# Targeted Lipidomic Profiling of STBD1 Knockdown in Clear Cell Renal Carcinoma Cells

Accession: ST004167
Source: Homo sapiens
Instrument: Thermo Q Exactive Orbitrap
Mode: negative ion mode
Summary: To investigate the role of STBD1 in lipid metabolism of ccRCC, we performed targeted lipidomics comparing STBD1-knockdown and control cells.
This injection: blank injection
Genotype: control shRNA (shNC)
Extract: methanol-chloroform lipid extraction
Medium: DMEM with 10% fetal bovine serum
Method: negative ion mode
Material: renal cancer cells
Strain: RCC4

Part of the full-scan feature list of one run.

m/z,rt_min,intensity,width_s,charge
386.8864,0.52,5.5e4,19,-
591.9101,0.52,5.4e4,19,1
489.7702,0.52,4.2e4,19,-
374.8936,0.52,3.5e4,21,-
299.8938,0.52,3.1e4,19,-
375.8285,0.52,2.6e4,18,-
343.8515,0.52,2.5e4,19,-
545.7445,0.52,2.4e4,10,-
258.8719,0.52,2.4e4,19,-
302.8074,0.52,2.3e4,19,-
283.2643,0.52,2.3e4,13,-
489.8053,0.52,2.0e4,17,-
400.7098,0.52,1.9e4,17,-
236.1053,0.52,1.6e4,22,-
250.3550,0.52,1.6e4,19,-
361.8055,0.52,1.6e4,19,-
256.8463,0.52,1.6e4,16,-
284.7895,0.55,4.5e4,19,-
356.9137,0.55,2.7e4,11,-
408.9281,0.55,2.3e4,19,-
288.9335,0.55,2.1e4,19,-
383.8914,0.55,2.1e4,10,-
227.0924,0.55,1.2e4,14,-
213.8513,0.58,3.6e4,21,-
342.9391,0.58,3.4e4,22,-
421.7397,0.58,3.4e4,16,-
200.8438,0.58,3.1e4,17,-
442.8812,0.58,3.0e4,19,-
201.8548,0.58,2.8e4,22,-
319.7708,0.58,2.5e4,16,-
510.8682,0.58,2.2e4,11,-
329.7182,0.58,1.9e4,19,-
514.9151,0.58,1.9e4,11,-
255.1967,0.58,1.6e4,32,-
342.8312,0.60,6.7e4,19,-
427.8141,0.60,2.1e4,14,-
245.8491,0.60,2.1e4,19,-
243.1964,0.60,2.0e4,22,-
330.9964,0.60,1.7e4,19,-
449.7297,0.60,1.6e4,19,-
258.8953,0.63,2.8e4,21,-
399.7019,0.63,2.6e4,11,-
367.7617,0.63,2.5e4,22,-
571.8272,0.63,2.4e4,19,-
278.8749,0.63,1.5e4,8,-
281.2125,0.63,1.3e4,13,-
338.9458,0.66,8.7e4,19,-
416.8822,0.66,5.5e4,17,-
203.8571,0.66,5.1e4,21,-
324.8940,0.66,2.6e4,21,-
522.9051,0.66,2.4e4,19,-
215.8167,0.66,2.3e4,24,-
213.9184,0.66,2.2e4,6,-
200.8639,0.66,2.1e4,10,-
285.7805,0.66,2.0e4,16,-
200.8295,0.66,1.8e4,22,-
249.9703,0.71,6.3e4,5,-
258.0423,0.79,8.0e4,6,-
390.0007,0.81,1.3e5,4,-
231.0805,0.81,1.3e5,4,-
257.0527,0.81,3.6e4,9,-
328.0589,0.84,1.2e5,9,-
251.9891,0.84,1.1e5,6,-
285.0311,0.84,9.0e4,6,-
474.8422,0.84,7.2e4,5,-
319.9767,0.84,6.6e4,5,-
387.9645,0.84,5.8e4,5,-
542.8290,0.84,4.9e4,5,-
447.1345,0.84,4.8e4,6,-
348.8962,0.86,1.3e5,17,-
286.9632,0.86,1.3e5,6,-
416.8836,0.86,1.2e5,14,-
636.8200,0.86,9.9e4,10,-
688.8331,0.86,8.9e4,6,-
400.2132,0.86,5.5e4,5,-
259.1125,0.92,5.6e4,8,-
228.1604,0.92,2.6e4,16,-
299.0991,0.94,1.4e5,5,-
242.9368,0.94,1.1e5,11,-
227.1286,0.94,9.2e4,19,-
432.8573,0.94,8.8e4,10,-
329.2337,0.94,7.9e4,8,-
584.8066,0.94,7.7e4,10,-
532.2335,0.94,7.7e4,8,1
510.2181,0.94,7.6e4,6,-
652.7959,0.94,6.5e4,13,-
257.1395,0.94,6.4e4,8,-
251.0596,0.94,4.6e4,5,-
788.7700,0.94,4.6e4,14,-
600.7801,0.94,4.4e4,6,-
412.2188,0.94,4.3e4,6,-
355.1583,0.94,4.0e4,14,-
369.2284,0.94,3.9e4,7,-
448.8314,0.94,3.9e4,6,-
223.0282,0.94,3.9e4,16,-
213.1493,0.94,3.9e4,13,-
503.2099,0.94,3.8e4,8,-
532.7934,0.94,3.3e4,5,-
299.1867,0.94,3.3e4,13,-
207.1387,0.94,2.9e4,11,-
